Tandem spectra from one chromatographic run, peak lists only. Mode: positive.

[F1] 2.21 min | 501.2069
peak_mz = np.array([110.071, 120.080, 153.054, 190.100, 219.053, 237.136, 272.133, 283.145, 337.114, 424.171, 428.736, 495.580, 496.527, 498.158])
abundance = np.array([83, 60, 64, 60, 91, 64, 60, 72, 66, 70, 64, 62, 62, 100])

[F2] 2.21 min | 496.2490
peak_mz = np.array([116.072, 125.060, 154.066, 168.086, 185.080, 209.081, 239.120, 251.127, 269.105, 281.103, 340.256, 347.139, 348.139, 389.076])
abundance = np.array([9, 15, 16, 10, 100, 23, 15, 10, 10, 11, 10, 26, 13, 10])

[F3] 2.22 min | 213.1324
peak_mz = np.array([103.055, 105.036, 107.050, 115.053, 135.081, 149.063, 155.104, 163.076, 167.070, 169.120, 181.086, 193.082, 195.103, 198.146])
abundance = np.array([9, 16, 36, 10, 13, 13, 11, 28, 100, 10, 14, 11, 50, 11])

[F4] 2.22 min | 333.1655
peak_mz = np.array([105.034, 118.066, 122.037, 123.044, 137.059, 143.071, 146.059, 149.060, 167.071, 168.075, 188.071, 205.095, 271.096, 303.120])
abundance = np.array([16, 14, 22, 19, 86, 18, 16, 47, 100, 20, 60, 22, 23, 17])

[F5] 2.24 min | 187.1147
peak_mz = np.array([95.084, 111.045, 123.080, 124.084, 125.059, 141.090, 151.075, 152.076, 153.055, 154.061, 169.085, 170.059, 170.089, 185.081])
abundance = np.array([14, 12, 100, 13, 23, 18, 59, 12, 60, 28, 36, 10, 10, 39])

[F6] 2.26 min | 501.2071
peak_mz = np.array([125.058, 139.031, 169.129, 185.080, 186.089, 209.080, 227.091, 283.105, 313.156, 348.120, 351.098, 406.111, 498.148, 499.153])
abundance = np.array([16, 16, 22, 28, 25, 15, 33, 21, 16, 16, 25, 23, 100, 16])

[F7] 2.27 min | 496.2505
peak_mz = np.array([133.052, 153.056, 154.061, 185.080, 186.083, 197.078, 209.082, 227.091, 251.093, 281.102, 299.111, 311.112, 317.121, 347.136])
abundance = np.array([22, 31, 29, 100, 15, 29, 29, 42, 14, 44, 21, 15, 22, 16])

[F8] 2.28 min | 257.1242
peak_mz = np.array([105.070, 122.034, 133.065, 134.067, 137.059, 138.061, 163.076, 165.090, 166.097, 181.092, 183.102, 185.078, 221.114, 255.124])
abundance = np.array([12, 18, 43, 11, 100, 18, 11, 37, 11, 14, 18, 10, 8, 13])

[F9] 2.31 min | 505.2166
peak_mz = np.array([150.092, 172.105, 233.916, 245.138, 245.181, 246.141, 252.136, 258.094, 279.118, 281.135, 283.115, 291.079, 337.108, 384.236])
abundance = np.array([9, 13, 9, 100, 11, 22, 8, 8, 10, 8, 14, 12, 10, 12])

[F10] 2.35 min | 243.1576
peak_mz = np.array([130.998, 132.101, 140.077, 141.063, 143.107, 151.107, 153.091, 167.146, 169.122, 197.128, 198.129, 211.133, 229.140, 241.140])
abundance = np.array([10, 100, 11, 10, 11, 12, 14, 10, 19, 78, 9, 31, 18, 81])

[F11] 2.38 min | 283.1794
peak_mz = np.array([96.977, 111.085, 149.094, 149.134, 185.078, 186.040, 188.063, 191.106, 209.119, 213.082, 241.014, 249.145, 265.139, 281.138])
abundance = np.array([39, 61, 47, 35, 34, 33, 35, 42, 70, 36, 46, 69, 89, 100])

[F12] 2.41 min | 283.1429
peak_mz = np.array([75.982, 115.074, 145.101, 188.107, 205.189, 211.095, 217.138, 222.788, 239.133, 245.070, 249.108, 265.107, 265.143, 281.135])
abundance = np.array([10, 11, 11, 10, 10, 22, 12, 10, 11, 12, 16, 23, 18, 100])

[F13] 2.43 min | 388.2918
peak_mz = np.array([133.086, 177.113, 207.137, 209.154, 221.138, 283.177, 327.201, 371.228, 372.231])
abundance = np.array([33, 25, 6, 6, 8, 6, 8, 100, 19])

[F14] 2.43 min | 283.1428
peak_mz = np.array([149.136, 154.054, 157.090, 177.013, 181.083, 209.114, 212.047, 227.118, 234.930, 235.140, 236.077, 265.141, 267.123, 281.137])
abundance = np.array([23, 23, 28, 26, 25, 31, 24, 25, 23, 25, 23, 69, 29, 100])

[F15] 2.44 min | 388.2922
peak_mz = np.array([133.087, 137.061, 149.094, 177.113, 189.129, 207.136, 221.137, 232.107, 260.108, 327.202, 369.136, 370.171, 371.228, 372.226])
abundance = np.array([30, 5, 7, 24, 6, 5, 6, 7, 5, 8, 6, 5, 100, 17])

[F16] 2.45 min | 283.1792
peak_mz = np.array([125.059, 143.092, 165.090, 181.163, 200.007, 229.124, 261.243, 263.085, 265.139, 266.099, 266.141, 267.153, 281.097, 281.137])
abundance = np.array([27, 18, 19, 44, 19, 18, 20, 21, 100, 20, 23, 19, 62, 98])

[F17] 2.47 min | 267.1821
peak_mz = np.array([111.044, 116.061, 121.099, 128.063, 145.067, 157.105, 189.089, 193.087, 207.098, 211.109, 247.140, 249.115, 265.103, 265.142])
abundance = np.array([41, 17, 14, 17, 22, 14, 14, 29, 23, 15, 26, 45, 24, 100])

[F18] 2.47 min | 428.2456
peak_mz = np.array([91.055, 104.106, 111.041, 125.000, 159.078, 184.073, 185.077, 249.076, 265.143, 265.201, 267.148, 321.175, 322.204, 415.963])
abundance = np.array([8, 6, 9, 25, 9, 100, 10, 7, 88, 6, 7, 6, 6, 6])

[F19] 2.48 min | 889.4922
peak_mz = np.array([119.088, 145.102, 147.080, 173.128, 193.088, 202.088, 217.119, 247.132, 265.143, 266.146, 283.152, 445.206, 446.208, 467.189])
abundance = np.array([7, 10, 12, 10, 22, 7, 9, 19, 100, 14, 13, 51, 17, 9])

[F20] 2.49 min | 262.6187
peak_mz = np.array([110.070, 123.085, 143.087, 147.083, 149.097, 159.047, 159.082, 193.061, 217.038, 227.166, 243.123, 244.152, 260.090, 261.110])
abundance = np.array([22, 23, 26, 26, 28, 24, 23, 23, 26, 24, 28, 53, 42, 100])

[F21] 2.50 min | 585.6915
peak_mz = np.array([129.102, 199.070, 223.091, 226.122, 253.095, 261.111, 283.153, 284.151, 325.163, 337.103, 338.111, 458.217, 494.270, 540.281])
abundance = np.array([65, 58, 58, 83, 62, 80, 65, 63, 53, 100, 57, 82, 57, 53])

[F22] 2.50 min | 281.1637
peak_mz = np.array([104.067, 105.031, 136.061, 161.092, 165.066, 173.079, 174.067, 183.103, 188.014, 201.068, 236.080, 263.130, 265.139, 279.121])
abundance = np.array([50, 41, 38, 36, 38, 38, 36, 80, 36, 36, 45, 38, 100, 56])

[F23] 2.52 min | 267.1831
peak_mz = np.array([105.035, 121.097, 123.115, 125.060, 148.103, 149.091, 153.063, 161.064, 209.115, 213.093, 233.121, 251.127, 265.103, 265.142])
abundance = np.array([30, 69, 33, 53, 33, 46, 31, 31, 75, 30, 42, 31, 100, 97])

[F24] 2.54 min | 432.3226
peak_mz = np.array([131.072, 133.086, 177.111, 221.139, 265.163, 283.175, 309.191, 327.201, 328.201, 371.228, 415.254, 416.256, 417.260])
abundance = np.array([5, 28, 32, 9, 5, 7, 6, 7, 4, 12, 100, 29, 7])

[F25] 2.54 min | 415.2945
peak_mz = np.array([132.829, 133.085, 143.001, 149.061, 175.095, 177.111, 178.113, 221.138, 256.136, 265.161, 309.186, 326.242, 327.199, 371.224])
abundance = np.array([9, 100, 8, 8, 11, 44, 12, 22, 9, 16, 22, 9, 14, 18])

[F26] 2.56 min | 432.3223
peak_mz = np.array([133.085, 177.111, 204.122, 221.136, 222.146, 265.164, 309.191, 327.199, 371.225, 415.253, 416.259, 417.255, 430.208])
abundance = np.array([34, 22, 5, 17, 4, 9, 5, 9, 12, 100, 21, 11, 6])

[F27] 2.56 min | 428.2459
peak_mz = np.array([104.107, 120.082, 124.999, 133.084, 184.075, 219.154, 223.094, 225.108, 226.106, 247.145, 279.173, 411.191, 415.258, 426.209])
abundance = np.array([44, 36, 46, 20, 100, 19, 22, 52, 21, 20, 26, 21, 27, 17])

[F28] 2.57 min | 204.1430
peak_mz = np.array([132.101, 143.107, 158.118, 159.120, 186.117, 187.114, 202.179])
abundance = np.array([8, 18, 100, 14, 5, 4, 11])

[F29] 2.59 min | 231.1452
peak_mz = np.array([111.080, 111.118, 112.084, 121.060, 129.095, 157.086, 158.093, 167.107, 175.099, 176.098, 202.058, 213.044, 213.111, 214.116])
abundance = np.array([56, 14, 14, 21, 24, 100, 15, 24, 19, 14, 18, 22, 98, 22])

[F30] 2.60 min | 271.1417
peak_mz = np.array([112.016, 131.987, 152.063, 158.985, 166.130, 169.114, 185.100, 201.867, 205.032, 219.132, 229.016, 231.056, 247.027, 269.175])
abundance = np.array([31, 31, 52, 31, 28, 30, 34, 29, 30, 34, 30, 33, 100, 34])

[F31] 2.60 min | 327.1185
peak_mz = np.array([119.047, 133.097, 135.119, 147.043, 163.042, 175.037, 176.040, 178.083, 181.055, 199.077, 205.046, 309.069, 311.092, 325.165])
abundance = np.array([27, 18, 21, 60, 19, 100, 40, 25, 18, 19, 32, 24, 26, 95])

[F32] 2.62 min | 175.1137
peak_mz = np.array([109.065, 110.105, 111.081, 115.086, 121.064, 129.090, 139.074, 143.056, 143.087, 145.001, 157.086, 158.086, 159.094, 173.075])
abundance = np.array([9, 7, 48, 6, 6, 17, 23, 10, 8, 6, 100, 6, 7, 9])

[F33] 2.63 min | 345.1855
peak_mz = np.array([105.033, 123.043, 139.037, 147.048, 151.039, 163.075, 164.077, 213.160, 227.172, 233.155, 285.074, 303.092, 311.090, 329.100])
abundance = np.array([41, 12, 9, 10, 11, 100, 41, 19, 10, 8, 10, 13, 8, 8])

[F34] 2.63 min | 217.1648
peak_mz = np.array([97.100, 107.086, 109.106, 114.970, 125.095, 130.999, 137.095, 146.062, 155.069, 165.088, 166.056, 183.106, 185.119, 201.113])
abundance = np.array([30, 32, 26, 24, 100, 38, 56, 26, 44, 52, 27, 26, 32, 41])

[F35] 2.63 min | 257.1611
peak_mz = np.array([111.081, 113.061, 147.077, 153.092, 163.073, 180.094, 187.074, 199.100, 203.110, 205.086, 205.123, 207.143, 223.101, 224.078])
abundance = np.array([61, 41, 44, 73, 100, 44, 56, 42, 42, 53, 56, 55, 50, 41])

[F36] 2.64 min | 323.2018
peak_mz = np.array([106.050, 111.045, 139.113, 149.095, 167.109, 173.082, 174.093, 195.105, 199.097, 217.107, 218.111, 261.135, 305.157, 321.135])
abundance = np.array([5, 7, 5, 6, 7, 18, 6, 7, 7, 100, 12, 7, 12, 14])

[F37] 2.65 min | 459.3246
peak_mz = np.array([131.072, 133.086, 141.115, 154.160, 175.087, 177.113, 225.110, 265.163, 283.175, 310.193, 327.197, 353.146, 415.252, 457.281])
abundance = np.array([14, 100, 16, 10, 13, 29, 11, 12, 10, 12, 11, 10, 16, 11])

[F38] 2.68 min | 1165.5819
peak_mz = np.array([187.072, 219.104, 249.112, 250.115, 251.126, 267.122, 268.126, 421.183])
abundance = np.array([5, 4, 100, 27, 5, 65, 8, 9])

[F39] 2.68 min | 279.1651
peak_mz = np.array([107.049, 107.082, 132.056, 133.100, 191.087, 194.072, 199.073, 203.087, 211.076, 212.075, 225.091, 237.091, 239.086, 261.123])
abundance = np.array([25, 31, 23, 31, 22, 25, 26, 27, 100, 33, 74, 73, 24, 29])

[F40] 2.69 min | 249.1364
peak_mz = np.array([115.052, 116.062, 128.061, 129.069, 131.082, 141.067, 159.079, 171.043, 171.077, 187.076, 204.083, 216.079, 221.116, 231.101])
abundance = np.array([69, 44, 53, 100, 43, 75, 51, 49, 45, 96, 78, 47, 49, 52])

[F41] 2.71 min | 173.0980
peak_mz = np.array([99.046, 101.058, 111.043, 112.047, 113.060, 127.079, 130.009, 144.076, 151.072, 155.070, 156.072, 157.045, 164.063, 171.102])
abundance = np.array([15, 21, 100, 16, 26, 31, 16, 18, 16, 89, 43, 16, 16, 29])

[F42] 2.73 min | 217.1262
peak_mz = np.array([101.057, 111.044, 115.054, 127.076, 128.063, 129.054, 131.048, 155.070, 156.075, 173.081, 174.080, 181.088, 189.092, 199.096])
abundance = np.array([6, 28, 7, 5, 8, 7, 5, 68, 6, 100, 8, 5, 24, 15])

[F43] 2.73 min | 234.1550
peak_mz = np.array([111.043, 129.056, 155.067, 156.072, 173.079, 174.080, 199.097, 217.106, 218.112, 219.107])
abundance = np.array([5, 5, 13, 4, 28, 6, 5, 100, 14, 5])

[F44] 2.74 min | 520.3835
peak_mz = np.array([133.086, 177.112, 221.140, 265.164, 309.188, 415.254, 459.278, 485.297, 503.307, 504.309, 505.312])
abundance = np.array([16, 21, 12, 7, 6, 5, 10, 5, 100, 22, 4])

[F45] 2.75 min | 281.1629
peak_mz = np.array([110.072, 123.017, 139.035, 149.064, 188.074, 199.046, 211.098, 219.108, 239.092, 245.173, 251.128, 265.104, 265.146, 279.117])
abundance = np.array([51, 60, 87, 55, 53, 53, 57, 57, 85, 68, 100, 77, 74, 74])

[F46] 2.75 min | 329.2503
peak_mz = np.array([95.086, 137.059, 149.060, 155.106, 165.129, 175.117, 209.152, 211.080, 214.125, 229.070, 275.112, 311.208, 312.186, 327.218])
abundance = np.array([24, 19, 100, 29, 25, 30, 21, 27, 21, 23, 28, 20, 37, 28])

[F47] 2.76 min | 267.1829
peak_mz = np.array([105.069, 167.076, 168.101, 187.110, 202.093, 205.126, 206.127, 213.128, 218.073, 233.193, 249.115, 251.156, 265.101, 265.141])
abundance = np.array([19, 27, 20, 20, 19, 34, 20, 19, 32, 19, 29, 23, 86, 100])

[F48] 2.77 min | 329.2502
peak_mz = np.array([95.052, 96.085, 98.061, 105.034, 149.059, 155.107, 170.064, 208.087, 219.079, 224.104, 242.084, 251.130, 273.186, 327.087])
abundance = np.array([11, 18, 11, 16, 100, 18, 13, 14, 13, 13, 12, 17, 12, 17])

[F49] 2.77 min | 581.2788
peak_mz = np.array([192.077, 219.104, 231.103, 233.116, 265.105, 267.155, 337.104, 365.133, 401.161, 402.160, 403.173, 404.182, 419.168, 420.164])
abundance = np.array([21, 19, 22, 97, 26, 60, 52, 60, 100, 30, 100, 44, 41, 20])

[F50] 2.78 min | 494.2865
peak_mz = np.array([195.077, 211.076, 219.082, 223.079, 225.092, 235.070, 237.091, 261.131, 262.098, 279.139, 297.146, 298.156, 315.156, 316.157])
abundance = np.array([12, 18, 12, 11, 12, 12, 20, 14, 12, 27, 100, 17, 24, 12])

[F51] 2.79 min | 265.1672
peak_mz = np.array([99.045, 123.083, 138.033, 152.000, 167.107, 183.068, 189.126, 191.107, 205.085, 219.049, 223.132, 239.081, 249.112, 263.129])
abundance = np.array([42, 43, 48, 48, 52, 63, 63, 53, 43, 50, 63, 43, 100, 53])

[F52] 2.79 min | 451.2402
peak_mz = np.array([117.070, 140.048, 167.069, 229.107, 235.088, 239.064, 239.089, 268.075, 301.105, 329.134, 345.138, 347.149, 421.184, 423.194])
abundance = np.array([18, 18, 17, 14, 16, 16, 49, 17, 14, 15, 15, 100, 72, 14])

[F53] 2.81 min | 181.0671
peak_mz = np.array([95.015, 108.020, 121.060, 123.006, 125.062, 137.022, 137.054, 139.037, 149.056, 153.054, 154.060, 165.089, 171.066, 179.109])
abundance = np.array([22, 28, 17, 64, 31, 21, 18, 22, 20, 100, 51, 26, 31, 19])

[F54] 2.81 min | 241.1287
peak_mz = np.array([99.042, 109.067, 125.097, 137.097, 147.079, 152.057, 153.063, 183.100, 189.087, 207.103, 221.135, 223.132, 225.112, 239.089])
abundance = np.array([6, 6, 10, 9, 7, 7, 7, 15, 14, 17, 7, 8, 10, 100])

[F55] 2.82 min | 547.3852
peak_mz = np.array([133.085, 177.111, 203.101, 217.047, 221.135, 222.141, 265.164, 283.170, 337.107, 365.065, 397.242, 503.307, 526.990, 529.318])
abundance = np.array([100, 97, 16, 16, 68, 22, 36, 25, 18, 16, 24, 40, 22, 28])

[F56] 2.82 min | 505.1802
peak_mz = np.array([97.028, 121.098, 133.099, 137.094, 138.102, 151.111, 152.113, 191.143, 209.154, 210.158, 211.162, 265.135, 295.137, 371.205])
abundance = np.array([10, 6, 22, 15, 7, 5, 5, 32, 100, 13, 9, 5, 4, 20])

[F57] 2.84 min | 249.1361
peak_mz = np.array([115.054, 116.061, 128.062, 129.067, 131.049, 159.082, 161.057, 171.047, 187.074, 189.091, 199.076, 204.075, 231.100, 234.084])
abundance = np.array([74, 30, 32, 31, 20, 45, 23, 26, 100, 20, 22, 33, 34, 21])

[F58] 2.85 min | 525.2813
peak_mz = np.array([137.061, 147.120, 213.188, 214.192, 225.109, 261.111, 265.135, 267.156, 283.151, 285.130, 363.151, 424.683, 523.239, 523.296])
abundance = np.array([43, 45, 62, 45, 63, 53, 75, 100, 58, 83, 67, 58, 62, 53])

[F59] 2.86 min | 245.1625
peak_mz = np.array([97.102, 107.086, 121.099, 125.097, 135.081, 143.107, 153.093, 171.102, 172.106, 189.112, 190.113, 191.111, 211.130, 227.128])
abundance = np.array([16, 9, 6, 90, 12, 7, 11, 100, 11, 54, 7, 7, 12, 32])

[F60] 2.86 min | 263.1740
peak_mz = np.array([99.044, 125.096, 161.064, 171.103, 172.104, 189.113, 209.152, 227.127, 245.139, 246.141, 247.093, 247.139, 261.107, 261.153])
abundance = np.array([8, 27, 15, 18, 9, 49, 13, 100, 82, 18, 12, 9, 21, 24])

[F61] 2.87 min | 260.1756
peak_mz = np.array([113.027, 117.072, 121.097, 160.061, 161.067, 171.101, 183.101, 199.134, 227.127, 227.165, 240.155, 243.231, 245.142, 258.171])
abundance = np.array([23, 24, 20, 42, 21, 34, 22, 25, 88, 26, 29, 34, 100, 26])

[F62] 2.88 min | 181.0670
peak_mz = np.array([97.969, 101.096, 106.996, 107.071, 123.006, 141.056, 142.068, 145.017, 153.054, 154.075, 159.067, 160.073, 163.133, 164.134])
abundance = np.array([13, 20, 10, 100, 11, 10, 10, 31, 15, 36, 15, 12, 72, 25])

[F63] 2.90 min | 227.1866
peak_mz = np.array([105.073, 109.101, 123.080, 127.110, 133.102, 135.080, 149.133, 151.112, 152.114, 167.145, 169.121, 173.133, 191.143, 209.152])
abundance = np.array([18, 55, 25, 21, 18, 20, 31, 64, 37, 21, 34, 18, 41, 100])

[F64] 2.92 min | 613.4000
peak_mz = np.array([138.060, 143.001, 144.080, 369.221, 370.220, 408.081, 417.147, 435.157, 517.474, 529.200, 533.222, 533.724, 534.221, 536.740])
abundance = np.array([37, 39, 47, 100, 39, 44, 53, 74, 39, 53, 91, 56, 74, 41])

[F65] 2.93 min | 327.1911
peak_mz = np.array([101.096, 103.054, 107.070, 122.036, 131.048, 133.064, 137.059, 138.061, 163.076, 163.132, 164.078, 164.138, 263.107, 295.132])
abundance = np.array([8, 8, 35, 6, 8, 9, 25, 6, 27, 100, 8, 13, 7, 16])

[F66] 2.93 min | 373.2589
peak_mz = np.array([95.087, 107.087, 109.102, 119.086, 121.104, 123.080, 135.117, 175.146, 176.155, 193.159, 194.162, 209.154, 211.169, 212.172])
abundance = np.array([6, 7, 24, 11, 8, 8, 28, 21, 6, 31, 14, 14, 100, 20])

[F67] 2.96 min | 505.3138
peak_mz = np.array([95.085, 109.101, 119.087, 133.101, 135.116, 137.096, 175.148, 193.159, 194.160, 209.152, 211.169, 212.172, 267.154, 373.222])
abundance = np.array([5, 21, 7, 6, 21, 7, 9, 28, 8, 5, 100, 28, 7, 12])

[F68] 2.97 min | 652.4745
peak_mz = np.array([133.086, 177.111, 178.116, 221.139, 309.194, 337.102, 339.110, 353.217, 393.186, 397.240, 591.367, 635.384, 636.390, 637.382])
abundance = np.array([19, 21, 7, 7, 6, 29, 6, 7, 19, 10, 9, 100, 30, 15])

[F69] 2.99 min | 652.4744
peak_mz = np.array([133.084, 177.112, 221.137, 251.126, 307.138, 337.104, 338.110, 351.167, 365.134, 367.156, 369.227, 493.267, 635.385, 636.390])
abundance = np.array([30, 19, 14, 12, 11, 100, 26, 11, 15, 13, 17, 13, 89, 35])

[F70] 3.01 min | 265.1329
peak_mz = np.array([102.046, 115.055, 117.070, 130.041, 145.066, 147.042, 173.059, 187.078, 190.062, 203.068, 205.086, 206.086, 209.117, 217.087])
abundance = np.array([17, 38, 16, 11, 28, 14, 53, 14, 45, 28, 100, 19, 12, 57])

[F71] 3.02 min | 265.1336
peak_mz = np.array([102.046, 115.054, 116.059, 145.064, 156.057, 173.060, 174.063, 190.062, 203.070, 205.086, 206.088, 209.117, 217.086, 235.094])
abundance = np.array([7, 20, 7, 13, 13, 46, 12, 27, 19, 100, 21, 19, 33, 10])

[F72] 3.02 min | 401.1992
peak_mz = np.array([156.057, 167.070, 205.086, 217.087, 234.064, 239.086, 247.095, 272.152, 330.108, 331.115, 339.122, 351.122, 383.151, 384.152])
abundance = np.array([20, 57, 19, 75, 17, 19, 20, 21, 22, 30, 17, 40, 100, 17])

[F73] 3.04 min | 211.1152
peak_mz = np.array([105.034, 109.063, 110.039, 123.113, 133.096, 135.075, 137.093, 145.108, 149.059, 151.109, 163.114, 167.071, 209.078, 209.118])
abundance = np.array([38, 42, 25, 32, 36, 25, 56, 28, 100, 28, 24, 79, 63, 30])

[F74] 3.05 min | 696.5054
peak_mz = np.array([177.115, 191.099, 221.137, 301.103, 309.186, 394.092, 415.163, 505.942, 509.204, 554.291, 573.344, 620.977, 679.412, 680.415])
abundance = np.array([26, 18, 20, 22, 19, 16, 18, 16, 19, 15, 16, 16, 100, 41])

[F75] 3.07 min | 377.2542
peak_mz = np.array([109.101, 123.043, 125.097, 137.098, 153.090, 171.101, 172.102, 179.074, 189.112, 193.157, 194.164, 211.170, 212.170, 213.177])
abundance = np.array([13, 8, 9, 9, 7, 100, 9, 7, 73, 13, 12, 15, 12, 14])

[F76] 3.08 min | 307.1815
peak_mz = np.array([105.069, 142.087, 151.082, 185.116, 205.077, 214.067, 215.045, 222.100, 241.106, 247.094, 251.122, 251.177, 289.138, 305.135])
abundance = np.array([100, 56, 49, 49, 53, 64, 58, 53, 53, 58, 67, 58, 89, 98])

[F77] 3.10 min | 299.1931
peak_mz = np.array([107.048, 108.049, 119.051, 133.066, 147.080, 183.106, 187.117, 207.102, 209.117, 249.147, 267.156, 268.100, 279.159, 283.157])
abundance = np.array([100, 18, 12, 14, 13, 17, 21, 20, 24, 16, 36, 20, 14, 13])

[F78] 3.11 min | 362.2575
peak_mz = np.array([105.033, 127.077, 133.085, 163.074, 167.069, 168.104, 177.112, 199.126, 200.125, 221.141, 243.152, 265.167, 343.149, 343.212])
abundance = np.array([28, 21, 19, 100, 16, 14, 46, 18, 21, 34, 31, 20, 22, 17])

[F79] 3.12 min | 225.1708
peak_mz = np.array([121.100, 137.094, 147.081, 149.096, 163.111, 165.128, 173.096, 173.131, 189.130, 207.032, 207.137, 208.141, 209.120, 209.151])
abundance = np.array([18, 25, 14, 9, 18, 10, 12, 8, 12, 11, 100, 29, 10, 12])

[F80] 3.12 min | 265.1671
peak_mz = np.array([150.060, 157.052, 173.055, 191.107, 203.101, 203.145, 207.140, 209.117, 210.120, 217.085, 246.146, 247.125, 249.148, 263.123])
abundance = np.array([26, 25, 27, 49, 30, 25, 28, 100, 41, 34, 45, 31, 73, 55])

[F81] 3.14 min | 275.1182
peak_mz = np.array([107.049, 108.052, 121.097, 127.041, 133.107, 155.072, 169.049, 171.075, 171.118, 183.106, 209.121, 210.143, 229.112, 273.111])
abundance = np.array([100, 12, 10, 8, 10, 8, 32, 8, 10, 10, 8, 8, 8, 8])

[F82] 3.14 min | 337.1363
peak_mz = np.array([95.087, 109.067, 169.129, 192.099, 197.063, 215.150, 227.130, 283.154, 284.864, 291.073, 301.164, 303.167, 320.108, 335.184])
abundance = np.array([25, 25, 25, 56, 23, 28, 22, 39, 26, 25, 24, 28, 25, 100])

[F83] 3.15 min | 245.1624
peak_mz = np.array([121.101, 131.087, 135.116, 139.112, 145.102, 163.111, 167.103, 181.122, 183.137, 185.113, 191.105, 209.116, 227.127, 228.132])
abundance = np.array([56, 15, 31, 49, 23, 36, 15, 36, 12, 25, 26, 34, 100, 13])

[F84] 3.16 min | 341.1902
peak_mz = np.array([105.034, 107.052, 163.075, 164.077, 181.046, 187.098, 216.049, 258.082, 267.090, 267.159, 277.181, 296.104, 306.169, 339.217])
abundance = np.array([75, 23, 100, 32, 17, 15, 15, 20, 20, 16, 18, 15, 19, 34])

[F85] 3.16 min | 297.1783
peak_mz = np.array([98.041, 103.051, 105.071, 107.049, 111.115, 133.064, 134.070, 191.104, 200.058, 237.086, 259.165, 279.139, 280.140, 295.155])
abundance = np.array([8, 17, 21, 52, 12, 100, 13, 11, 8, 11, 10, 33, 10, 18])

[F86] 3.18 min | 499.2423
peak_mz = np.array([105.065, 107.045, 124.049, 181.050, 221.046, 225.112, 283.098, 283.168, 337.106, 338.102, 343.099, 495.677, 496.175, 496.692])
abundance = np.array([26, 59, 26, 32, 40, 34, 27, 45, 100, 50, 38, 31, 39, 69])

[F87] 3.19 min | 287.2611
peak_mz = np.array([127.111, 184.169, 185.172, 189.129, 201.074, 265.017, 271.117, 285.282])
abundance = np.array([7, 100, 17, 5, 5, 5, 11, 4])

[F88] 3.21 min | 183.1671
peak_mz = np.array([99.080, 100.993, 112.115, 121.025, 125.059, 129.041, 153.053, 155.975, 156.138, 157.141, 166.102, 170.996, 181.048, 181.083])
abundance = np.array([6, 7, 8, 6, 6, 6, 10, 6, 100, 24, 6, 7, 60, 10])

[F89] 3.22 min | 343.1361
peak_mz = np.array([105.033, 137.060, 140.042, 149.063, 151.109, 163.041, 163.075, 164.077, 181.049, 199.058, 251.202, 283.024, 307.183, 325.089])
abundance = np.array([58, 22, 13, 22, 13, 12, 83, 26, 100, 16, 13, 24, 15, 49])

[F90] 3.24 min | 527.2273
peak_mz = np.array([153.056, 155.066, 165.089, 181.050, 182.051, 185.081, 199.061, 207.102, 275.086, 325.097, 343.099, 507.334, 525.262, 525.292])
abundance = np.array([12, 10, 12, 100, 25, 21, 15, 10, 10, 21, 31, 8, 15, 10])

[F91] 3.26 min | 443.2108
peak_mz = np.array([129.016, 133.085, 155.103, 192.046, 202.107, 221.134, 233.079, 234.081, 235.086, 391.265, 406.757, 407.246, 425.215, 441.217])
abundance = np.array([5, 11, 5, 6, 6, 5, 100, 19, 6, 5, 6, 5, 7, 10])

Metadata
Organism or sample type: Homo sapiens
Acquired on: maXis
Material: skin swab
Study: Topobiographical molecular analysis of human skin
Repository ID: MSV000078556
